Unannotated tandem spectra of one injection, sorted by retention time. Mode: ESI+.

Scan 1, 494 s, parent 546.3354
487.298 <14%>
432.230 <7%>
431.236 <32%>
376.169 <20%>
375.171 <100%>
372.369 <15%>
337.109 <4%>
320.136 <5%>
319.215 <4%>
319.107 <39%>
274.020 <5%>
264.274 <6%>
263.049 <4%>
237.110 <5%>
213.118 <4%>
188.069 <5%>
184.074 <6%>
181.121 <5%>
175.159 <9%>
149.130 <5%>
131.066 <5%>
123.111 <5%>

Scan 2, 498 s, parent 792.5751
789.615 <4%>
788.615 <3%>
607.558 <3%>
606.551 <13%>
605.547 <33%>
604.538 <5%>
603.535 <5%>
186.076 <2%>
185.076 <9%>
184.072 <100%>

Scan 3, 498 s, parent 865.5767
809.528 <8%>
723.671 <9%>
696.923 <9%>
607.554 <12%>
606.558 <29%>
605.551 <79%>
604.540 <37%>
603.542 <37%>
521.510 <9%>
520.495 <13%>
520.440 <8%>
393.184 <9%>
360.225 <8%>
339.281 <16%>
265.253 <8%>
262.045 <10%>
226.124 <8%>
185.065 <8%>
184.071 <100%>
165.174 <8%>
123.114 <9%>
111.112 <7%>

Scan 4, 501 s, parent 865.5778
811.427 <7%>
606.552 <36%>
605.542 <100%>
604.530 <30%>
603.531 <81%>
602.517 <12%>
601.514 <14%>
523.551 <7%>
520.504 <17%>
463.300 <9%>
389.311 <12%>
360.266 <8%>
265.248 <11%>
264.267 <11%>
263.240 <10%>
262.046 <7%>
207.991 <7%>
201.161 <7%>
184.072 <56%>
137.131 <7%>
135.114 <8%>
113.097 <7%>

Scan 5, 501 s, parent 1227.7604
849.678 <8%>
844.628 <6%>
828.661 <8%>
808.571 <5%>
786.568 <5%>
784.582 <7%>
782.546 <5%>
772.646 <8%>
760.566 <6%>
759.568 <7%>
758.562 <7%>
744.591 <8%>
700.561 <7%>
529.201 <5%>
528.199 <12%>
520.507 <10%>
367.138 <19%>
366.139 <100%>
365.256 <6%>
204.087 <8%>
184.082 <7%>
138.055 <5%>

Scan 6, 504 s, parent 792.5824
792.591 <2%>
735.531 <3%>
733.523 <2%>
607.557 <3%>
606.554 <11%>
605.548 <22%>
604.540 <4%>
603.532 <3%>
186.078 <3%>
185.076 <7%>
184.073 <100%>

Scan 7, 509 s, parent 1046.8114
744.585 <12%>
743.576 <48%>
742.572 <100%>
741.556 <3%>
740.556 <14%>
684.502 <4%>
683.499 <10%>

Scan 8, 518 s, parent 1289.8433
810.495 <6%>
806.559 <5%>
800.628 <5%>
797.642 <6%>
780.561 <7%>
772.625 <5%>
771.604 <7%>
770.596 <15%>
767.583 <5%>
766.582 <9%>
761.591 <12%>
760.583 <25%>
759.579 <50%>
758.568 <100%>
754.562 <4%>
746.611 <11%>
720.577 <6%>
609.526 <5%>
564.441 <19%>
185.076 <5%>
184.074 <48%>
123.119 <4%>

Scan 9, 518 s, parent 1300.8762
856.746 <7%>
844.162 <7%>
831.697 <6%>
794.609 <9%>
785.575 <12%>
784.590 <18%>
780.554 <8%>
774.623 <13%>
774.590 <8%>
773.634 <15%>
772.619 <45%>
771.607 <58%>
770.607 <100%>
769.589 <10%>
767.576 <16%>
766.562 <17%>
758.576 <24%>
746.593 <19%>
745.583 <8%>
720.590 <11%>
689.562 <7%>
184.073 <69%>

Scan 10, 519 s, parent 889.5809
872.661 <7%>
870.639 <8%>
707.441 <7%>
631.560 <32%>
630.553 <45%>
629.544 <100%>
628.544 <27%>
627.530 <70%>
626.522 <7%>
625.525 <8%>
585.512 <7%>
548.537 <9%>
392.309 <7%>
342.302 <9%>
341.304 <10%>
283.019 <22%>
282.286 <7%>
264.267 <7%>
217.190 <7%>
185.077 <10%>
184.073 <34%>
113.058 <6%>

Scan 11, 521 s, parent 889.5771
886.579 <10%>
886.512 <9%>
632.569 <15%>
631.556 <14%>
630.562 <44%>
629.552 <93%>
628.533 <29%>
627.535 <100%>
626.530 <10%>
625.521 <20%>
611.534 <8%>
549.543 <8%>
548.543 <26%>
342.306 <10%>
341.305 <14%>
339.288 <11%>
324.999 <8%>
203.177 <10%>
197.148 <9%>
185.128 <11%>
184.117 <8%>
184.073 <50%>

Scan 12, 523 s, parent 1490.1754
1490.189 <51%>
1488.161 <36%>
826.678 <12%>
790.626 <13%>
789.606 <11%>
788.609 <44%>
787.594 <20%>
784.594 <14%>
772.611 <16%>
771.595 <25%>
770.600 <50%>
766.586 <25%>
761.574 <16%>
760.586 <13%>
759.570 <50%>
758.565 <99%>
746.601 <62%>
745.592 <24%>
744.600 <100%>
718.575 <12%>
392.284 <12%>
184.073 <15%>

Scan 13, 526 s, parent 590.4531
590.447 <85%>
588.434 <24%>
573.437 <2%>
572.449 <2%>
264.268 <3%>
240.100 <8%>
186.077 <2%>
185.074 <7%>
184.072 <98%>
181.093 <2%>
181.024 <7%>
124.998 <28%>
105.105 <4%>
104.106 <100%>
95.084 <3%>
86.097 <14%>

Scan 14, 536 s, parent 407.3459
405.242 <11%>
347.212 <6%>
336.198 <5%>
331.188 <4%>
303.189 <5%>
290.111 <6%>
265.274 <9%>
264.305 <4%>
264.270 <52%>
263.130 <4%>
253.103 <6%>
227.116 <6%>
221.120 <4%>
186.084 <5%>
185.100 <5%>
184.073 <100%>
181.117 <6%>
181.080 <7%>
157.087 <4%>
153.052 <5%>
149.125 <5%>
139.110 <4%>

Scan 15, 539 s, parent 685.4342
685.431 <100%>
683.371 <8%>
593.399 <9%>
553.332 <11%>
461.371 <10%>
440.201 <8%>
419.336 <8%>
353.262 <10%>
313.157 <9%>
311.142 <13%>
300.296 <8%>
281.057 <8%>
251.129 <8%>
237.110 <8%>
234.083 <9%>
228.978 <10%>
217.102 <11%>
186.076 <8%>
184.074 <74%>
153.088 <8%>
126.093 <9%>
115.073 <8%>

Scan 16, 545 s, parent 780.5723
723.495 <5%>
722.482 <4%>
721.476 <9%>
641.588 <4%>
640.570 <3%>
639.571 <4%>
599.501 <4%>
598.487 <4%>
597.484 <10%>
575.501 <4%>
392.294 <4%>
390.309 <6%>
389.304 <19%>
387.288 <4%>
363.286 <2%>
362.275 <4%>
361.273 <9%>
337.273 <5%>
307.300 <2%>
185.074 <3%>
184.073 <100%>
146.982 <12%>

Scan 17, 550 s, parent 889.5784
770.610 <9%>
668.527 <8%>
630.554 <28%>
629.544 <100%>
628.529 <21%>
627.537 <48%>
605.542 <8%>
582.352 <8%>
548.541 <11%>
531.549 <9%>
341.296 <24%>
315.170 <10%>
284.027 <10%>
283.024 <41%>
264.268 <26%>
231.218 <8%>
225.128 <9%>
195.113 <16%>
186.079 <8%>
185.066 <9%>
184.072 <63%>
93.070 <8%>

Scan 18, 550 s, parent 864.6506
864.640 <22%>
862.625 <10%>
860.619 <4%>
817.462 <4%>
807.582 <3%>
805.620 <3%>
744.608 <3%>
683.607 <5%>
611.473 <5%>
606.562 <4%>
605.558 <18%>
604.538 <4%>
603.528 <11%>
601.509 <4%>
601.380 <4%>
520.507 <8%>
465.352 <4%>
463.376 <4%>
264.280 <5%>
185.075 <9%>
184.073 <100%>
162.958 <4%>

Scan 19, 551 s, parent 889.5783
887.598 <11%>
819.609 <11%>
771.600 <8%>
683.502 <7%>
632.569 <8%>
631.579 <10%>
631.547 <10%>
630.545 <29%>
629.552 <38%>
628.536 <15%>
627.537 <31%>
548.538 <13%>
385.173 <7%>
341.315 <13%>
291.225 <9%>
283.019 <14%>
279.143 <8%>
184.073 <100%>
178.165 <8%>
146.981 <8%>
119.086 <9%>
110.103 <7%>

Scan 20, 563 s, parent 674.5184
672.435 <6%>
671.563 <6%>
577.533 <8%>
575.493 <5%>
537.527 <9%>
478.317 <5%>
365.191 <8%>
364.273 <7%>
334.246 <5%>
313.279 <8%>
311.261 <11%>
266.284 <11%>
235.104 <6%>
220.219 <5%>
193.073 <6%>
185.071 <5%>
184.074 <100%>
169.089 <8%>
163.147 <6%>
149.131 <5%>
131.073 <7%>
96.038 <5%>

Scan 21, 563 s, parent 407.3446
405.147 <4%>
347.183 <9%>
333.166 <4%>
329.179 <6%>
281.099 <5%>
279.268 <5%>
265.277 <7%>
264.271 <44%>
211.034 <5%>
193.016 <5%>
186.078 <7%>
185.076 <7%>
184.073 <100%>
181.088 <6%>
174.985 <4%>
173.031 <5%>
167.068 <4%>
166.062 <6%>
143.068 <5%>
137.131 <5%>
132.103 <5%>
124.997 <4%>

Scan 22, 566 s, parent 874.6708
874.663 <8%>
872.662 <2%>
817.606 <7%>
815.584 <4%>
814.583 <2%>
185.078 <5%>
184.073 <100%>

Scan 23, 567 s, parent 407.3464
384.049 <7%>
367.186 <7%>
365.201 <8%>
349.132 <6%>
329.173 <7%>
317.774 <8%>
283.156 <6%>
265.268 <11%>
265.106 <6%>
264.270 <48%>
252.966 <9%>
233.034 <6%>
229.034 <8%>
227.033 <9%>
198.221 <7%>
185.157 <6%>
184.073 <100%>
169.090 <8%>
165.050 <6%>
163.018 <14%>
125.098 <10%>
87.100 <8%>

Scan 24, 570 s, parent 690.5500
669.465 <5%>
617.364 <4%>
504.293 <4%>
339.294 <7%>
337.169 <5%>
325.119 <6%>
315.275 <7%>
314.278 <6%>
294.321 <4%>
279.157 <4%>
261.164 <5%>
239.234 <6%>
223.061 <5%>
219.108 <6%>
185.076 <19%>
184.072 <100%>
135.112 <6%>
124.997 <5%>

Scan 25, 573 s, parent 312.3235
312.325 <100%>
272.168 <7%>
219.865 <5%>
186.096 <6%>
182.182 <5%>
177.131 <8%>
131.130 <7%>
130.124 <11%>
124.082 <7%>
95.087 <6%>

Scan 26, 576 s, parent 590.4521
590.449 <100%>
505.310 <7%>
471.329 <6%>
450.427 <12%>
328.103 <8%>
310.304 <6%>
294.138 <8%>
279.234 <6%>
255.120 <6%>
240.097 <17%>
187.149 <7%>
184.074 <90%>
181.025 <21%>
177.089 <8%>
169.089 <6%>
150.065 <6%>
145.056 <8%>
125.002 <9%>
111.080 <9%>
104.127 <8%>
104.106 <42%>
86.107 <8%>

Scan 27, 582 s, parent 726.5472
726.556 <11%>
667.483 <12%>
666.480 <39%>
589.549 <6%>
587.537 <10%>
585.517 <7%>
543.491 <17%>
542.488 <39%>
392.290 <20%>
390.278 <8%>
364.260 <8%>
363.288 <17%>
361.271 <29%>
340.289 <5%>
339.288 <50%>
338.275 <16%>
337.272 <100%>
307.297 <7%>
279.266 <5%>
185.075 <7%>
184.073 <11%>
109.100 <5%>

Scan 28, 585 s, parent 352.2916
266.277 <4%>
265.272 <11%>
264.267 <75%>
185.077 <9%>
184.072 <100%>
166.068 <2%>
125.000 <17%>
93.071 <3%>
86.096 <7%>

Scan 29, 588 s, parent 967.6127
967.627 <3%>
798.439 <4%>
795.610 <4%>
768.584 <4%>
766.568 <3%>
725.562 <4%>
631.629 <4%>
630.618 <12%>
628.603 <6%>
543.076 <3%>
496.582 <4%>
496.303 <29%>
495.298 <100%>
475.327 <4%>
474.327 <17%>
473.317 <15%>
441.345 <4%>
409.211 <3%>
365.296 <4%>
282.283 <3%>
219.210 <4%>
184.076 <5%>

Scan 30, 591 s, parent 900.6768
900.674 <12%>
898.678 <5%>
844.672 <2%>
843.615 <8%>
842.599 <6%>
841.661 <3%>
841.602 <9%>
839.585 <6%>
725.556 <2%>
702.579 <2%>
626.522 <2%>
356.326 <2%>
268.005 <3%>
185.076 <3%>
184.073 <100%>
146.979 <2%>

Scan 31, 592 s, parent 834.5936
834.589 <3%>
832.583 <6%>
831.709 <7%>
830.696 <3%>
817.578 <3%>
816.579 <8%>
777.589 <2%>
776.592 <3%>
652.598 <3%>
649.522 <3%>
493.480 <14%>
492.478 <31%>
475.471 <3%>
474.471 <6%>
389.311 <3%>
361.273 <9%>
264.267 <18%>
252.268 <3%>
236.236 <10%>
186.079 <3%>
185.078 <13%>
184.073 <100%>

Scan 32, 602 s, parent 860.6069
858.725 <5%>
858.597 <3%>
857.714 <10%>
856.715 <5%>
843.604 <2%>
842.595 <4%>
519.495 <6%>
518.491 <12%>
262.250 <10%>
186.076 <3%>
185.075 <12%>
184.073 <100%>

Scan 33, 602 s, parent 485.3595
485.358 <50%>
482.425 <7%>
457.334 <6%>
432.271 <8%>
431.267 <31%>
377.215 <14%>
376.265 <9%>
376.204 <9%>
375.205 <100%>
320.149 <12%>
319.144 <54%>
267.122 <6%>
264.087 <11%>
263.081 <24%>
177.085 <7%>
149.131 <16%>
139.109 <8%>
139.072 <9%>
137.130 <11%>
121.100 <7%>
110.105 <12%>
95.083 <9%>

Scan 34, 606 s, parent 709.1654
709.165 <9%>
707.170 <24%>
705.569 <2%>
361.028 <3%>
187.078 <2%>
186.076 <11%>
185.076 <35%>
184.073 <100%>
124.999 <2%>
86.095 <3%>

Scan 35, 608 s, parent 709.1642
707.163 <7%>
186.077 <17%>
185.076 <24%>
184.072 <100%>
146.982 <2%>

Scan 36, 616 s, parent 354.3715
354.372 <99%>
352.296 <6%>
323.165 <6%>
310.127 <8%>
285.300 <19%>
284.296 <100%>
284.248 <7%>
264.272 <7%>
214.216 <5%>
184.072 <70%>
173.175 <6%>
149.119 <5%>
130.084 <7%>
124.999 <19%>
121.062 <5%>
116.102 <8%>
103.074 <7%>
102.091 <10%>
98.984 <14%>
95.086 <6%>
88.077 <7%>
86.084 <7%>

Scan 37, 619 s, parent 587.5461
587.549 <100%>
585.474 <5%>
584.353 <5%>
529.424 <5%>
502.404 <5%>
432.392 <5%>
417.327 <6%>
353.206 <5%>
341.154 <5%>
313.212 <7%>
291.241 <7%>
259.096 <8%>
233.115 <5%>
207.209 <7%>
185.060 <5%>
184.072 <6%>
181.034 <7%>
165.094 <6%>
149.095 <7%>
133.063 <8%>
118.092 <9%>
98.105 <8%>

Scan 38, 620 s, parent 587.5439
587.548 <100%>
585.470 <7%>
559.335 <6%>
530.347 <6%>
393.197 <6%>
383.161 <7%>
297.165 <8%>
295.159 <8%>
281.115 <10%>
259.163 <7%>
248.150 <8%>
240.100 <10%>
238.149 <6%>
235.139 <8%>
233.074 <6%>
225.112 <6%>
207.099 <6%>
166.087 <8%>
158.089 <11%>
137.055 <7%>
125.002 <6%>
104.109 <16%>

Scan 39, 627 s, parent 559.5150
559.513 <100%>
544.417 <8%>
499.415 <8%>
431.374 <6%>
417.368 <5%>
353.184 <6%>
334.316 <6%>
295.147 <8%>
277.168 <7%>
255.117 <6%>
238.119 <10%>
233.116 <5%>
230.122 <6%>
211.096 <18%>
197.074 <8%>
195.100 <7%>
184.072 <7%>
175.056 <7%>
139.018 <6%>
132.076 <5%>
118.086 <6%>
95.084 <6%>

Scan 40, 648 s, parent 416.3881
416.391 <100%>
414.185 <5%>
401.219 <5%>
316.100 <5%>
226.164 <8%>
214.133 <6%>
203.141 <8%>
166.070 <6%>
156.086 <6%>
151.118 <8%>
150.090 <33%>
143.036 <6%>
142.982 <6%>
142.111 <9%>
137.098 <7%>

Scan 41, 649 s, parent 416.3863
416.385 <100%>
413.388 <3%>
345.184 <4%>
275.272 <4%>
271.153 <4%>
237.182 <4%>
207.134 <3%>
157.101 <4%>
151.100 <3%>
150.133 <4%>
150.090 <21%>
133.107 <3%>
125.089 <4%>
121.103 <3%>
117.064 <5%>
116.998 <4%>
95.043 <4%>
85.027 <4%>

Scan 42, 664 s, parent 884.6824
882.751 <9%>
882.714 <6%>
882.517 <5%>
881.705 <11%>
880.706 <4%>
816.577 <5%>
538.515 <5%>
529.407 <4%>
521.531 <5%>
454.334 <19%>
453.383 <4%>
453.331 <53%>
453.251 <4%>
417.363 <4%>
339.136 <4%>
283.018 <7%>
253.136 <5%>
205.043 <4%>
203.068 <4%>
187.037 <10%>
185.075 <14%>
184.074 <100%>

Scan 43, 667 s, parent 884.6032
884.611 <100%>
882.741 <8%>
881.720 <16%>
880.718 <12%>
823.659 <4%>
823.534 <4%>
757.537 <4%>
703.470 <4%>
556.532 <7%>
539.533 <4%>
511.245 <4%>
471.255 <4%>
464.245 <4%>
300.121 <4%>
286.097 <5%>
283.025 <11%>
191.225 <5%>
185.079 <5%>
184.074 <68%>
146.978 <4%>
125.000 <7%>
123.084 <4%>

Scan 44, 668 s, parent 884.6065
884.607 <100%>
882.724 <8%>
881.723 <9%>
880.713 <4%>
827.509 <2%>
819.539 <2%>
786.582 <2%>
627.529 <4%>
539.518 <2%>
455.217 <2%>
437.153 <2%>
363.177 <2%>
305.979 <2%>
282.277 <2%>
270.277 <2%>
267.132 <2%>
238.170 <2%>
186.082 <2%>
186.053 <2%>
185.074 <7%>
184.072 <69%>
121.062 <2%>

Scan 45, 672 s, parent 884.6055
884.606 <100%>
882.725 <2%>
881.713 <2%>
880.695 <1%>
746.503 <1%>
557.533 <1%>
461.366 <1%>
450.359 <1%>
427.221 <1%>
414.187 <1%>
251.161 <1%>
186.080 <1%>
185.076 <2%>
184.072 <24%>
182.012 <1%>
165.163 <1%>
146.026 <1%>
138.087 <1%>
123.085 <1%>
104.108 <1%>
90.057 <1%>
64.928 <1%>

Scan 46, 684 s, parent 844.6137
842.650 <5%>
842.596 <5%>
788.585 <3%>
787.560 <5%>
785.530 <9%>
784.531 <4%>
783.543 <4%>
663.580 <3%>
662.558 <4%>
661.542 <3%>
573.276 <3%>
335.234 <3%>
264.267 <3%>
221.153 <3%>
185.080 <4%>
184.073 <100%>
151.107 <3%>
146.980 <11%>
137.056 <3%>
125.018 <3%>
123.111 <2%>
105.069 <3%>

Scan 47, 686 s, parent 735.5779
735.569 <4%>
733.594 <2%>
732.574 <2%>
592.570 <4%>
591.565 <2%>
497.336 <2%>
425.250 <3%>
424.208 <2%>
383.204 <2%>
377.272 <2%>
340.305 <3%>
339.297 <3%>
288.336 <2%>
266.108 <2%>
255.118 <2%>
249.105 <3%>
185.074 <12%>
184.072 <100%>
135.048 <2%>
128.098 <2%>
109.102 <3%>

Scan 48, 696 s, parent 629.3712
629.378 <100%>
500.231 <8%>
441.168 <10%>
423.177 <7%>
373.084 <6%>
365.160 <6%>
325.161 <8%>
321.215 <7%>
311.146 <7%>
309.125 <7%>
308.292 <10%>
264.274 <8%>
263.084 <9%>
251.086 <6%>
237.121 <8%>
220.137 <6%>
210.081 <6%>
197.122 <7%>
165.060 <6%>
151.073 <6%>
131.073 <7%>
115.079 <6%>

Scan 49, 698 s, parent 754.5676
752.556 <9%>
713.373 <18%>
712.374 <48%>
711.379 <100%>
710.379 <45%>
709.514 <12%>
709.380 <13%>
615.569 <6%>
613.538 <8%>
611.540 <10%>
392.297 <8%>
364.297 <6%>
363.291 <24%>
362.275 <10%>
361.275 <16%>
339.284 <8%>
337.270 <12%>
307.303 <9%>
184.073 <30%>
164.013 <6%>
146.984 <6%>
145.995 <6%>

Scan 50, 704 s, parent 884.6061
884.609 <100%>
882.723 <2%>
882.653 <1%>
881.711 <2%>
880.711 <1%>
790.590 <1%>
671.613 <1%>
546.528 <1%>
514.426 <1%>
454.250 <1%>
395.231 <1%>
369.206 <1%>
355.171 <1%>
331.073 <1%>
323.296 <1%>
279.118 <1%>
265.182 <1%>
262.051 <1%>
185.073 <1%>
184.072 <31%>
164.019 <1%>
97.103 <1%>

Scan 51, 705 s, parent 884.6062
884.606 <100%>
882.729 <3%>
881.736 <1%>
881.614 <1%>
880.722 <3%>
760.565 <1%>
753.560 <1%>
618.479 <1%>
569.399 <1%>
485.263 <1%>
393.205 <1%>
271.254 <1%>
265.172 <1%>
252.260 <1%>
252.130 <1%>
189.107 <1%>
186.086 <1%>
185.098 <1%>
185.074 <2%>
184.072 <24%>
147.024 <1%>
137.058 <1%>

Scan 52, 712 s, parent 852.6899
852.694 <13%>
791.606 <3%>
736.551 <3%>
650.585 <3%>
382.194 <5%>
277.215 <4%>
184.074 <100%>
168.041 <4%>
146.979 <5%>
131.088 <5%>

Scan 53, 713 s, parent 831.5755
831.579 <15%>
828.672 <12%>
828.607 <7%>
786.560 <5%>
776.583 <6%>
774.591 <10%>
772.521 <11%>
771.514 <14%>
651.455 <7%>
650.579 <6%>
648.512 <8%>
647.500 <6%>
389.399 <6%>
389.285 <7%>
387.363 <6%>
361.274 <6%>
340.295 <6%>
184.123 <5%>
184.074 <100%>
177.158 <5%>
164.006 <6%>
146.981 <18%>

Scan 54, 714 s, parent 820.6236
820.625 <11%>
818.625 <3%>
817.603 <7%>
816.593 <6%>
815.795 <2%>
810.602 <2%>
757.519 <3%>
755.490 <2%>
635.551 <3%>
633.514 <3%>
617.539 <3%>
612.558 <3%>
206.161 <3%>
185.077 <5%>
184.148 <4%>
184.075 <100%>
164.011 <3%>
146.998 <3%>
146.977 <2%>
86.101 <3%>

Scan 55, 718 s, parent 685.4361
685.433 <100%>
683.525 <4%>
609.402 <4%>
597.557 <4%>
575.457 <4%>
499.274 <4%>
384.043 <4%>
329.159 <4%>
309.173 <4%>
267.154 <6%>
249.147 <4%>
237.108 <6%>
224.101 <4%>
195.097 <4%>
193.079 <6%>
179.099 <4%>
151.156 <4%>
139.039 <4%>
138.064 <5%>
123.083 <4%>
123.042 <4%>
113.127 <4%>

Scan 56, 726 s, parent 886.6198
886.622 <100%>
884.606 <75%>
883.767 <7%>
883.715 <4%>
882.716 <4%>
831.579 <4%>
830.565 <5%>
824.676 <4%>
818.593 <6%>
742.579 <5%>
641.296 <4%>
599.568 <5%>
572.463 <4%>
547.526 <3%>
493.287 <4%>
467.231 <6%>
381.256 <3%>
185.077 <4%>
184.069 <26%>
181.126 <4%>
99.073 <4%>
96.087 <4%>

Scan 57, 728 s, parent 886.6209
886.622 <100%>
884.605 <62%>
883.720 <5%>
817.609 <4%>
816.679 <4%>
771.482 <3%>
768.582 <5%>
756.673 <5%>
751.438 <4%>
641.595 <3%>
641.510 <3%>
561.369 <4%>
541.302 <4%>
497.271 <5%>
486.218 <3%>
349.224 <4%>
341.308 <3%>
291.115 <4%>
211.065 <4%>
184.073 <38%>
179.064 <4%>
123.039 <5%>

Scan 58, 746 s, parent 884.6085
884.610 <100%>
882.748 <6%>
824.629 <4%>
822.642 <11%>
816.584 <5%>
683.489 <5%>
629.562 <6%>
495.140 <5%>
472.271 <6%>
441.190 <5%>
421.108 <6%>
347.078 <4%>
329.149 <4%>
322.206 <5%>
289.179 <5%>
283.024 <9%>
255.126 <5%>
207.099 <6%>
195.101 <6%>
184.073 <65%>
164.029 <5%>
124.999 <8%>

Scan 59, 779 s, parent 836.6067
836.612 <44%>
834.601 <25%>
832.621 <12%>
778.546 <16%>
777.582 <18%>
776.576 <15%>
776.503 <15%>
775.559 <13%>
775.511 <9%>
774.577 <18%>
769.587 <12%>
768.580 <33%>
709.503 <17%>
653.542 <19%>
652.600 <10%>
651.537 <14%>
650.586 <10%>
362.271 <11%>
361.268 <10%>
184.072 <100%>
147.119 <11%>
146.980 <25%>

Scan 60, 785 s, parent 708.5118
706.561 <9%>
705.529 <10%>
665.467 <17%>
664.466 <20%>
663.456 <86%>
608.542 <11%>
608.392 <42%>
607.390 <74%>
553.340 <7%>
552.329 <29%>
551.328 <100%>
496.275 <23%>
495.374 <6%>
495.261 <49%>
439.201 <13%>
295.185 <7%>
235.093 <6%>
221.079 <6%>
193.080 <7%>
185.074 <10%>
184.073 <43%>
151.072 <6%>

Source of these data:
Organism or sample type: Homo sapiens
Mass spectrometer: maXis
This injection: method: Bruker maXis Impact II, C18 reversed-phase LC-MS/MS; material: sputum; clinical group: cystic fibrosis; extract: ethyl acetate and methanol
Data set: Longitudinal CF Sputum Samples
Repository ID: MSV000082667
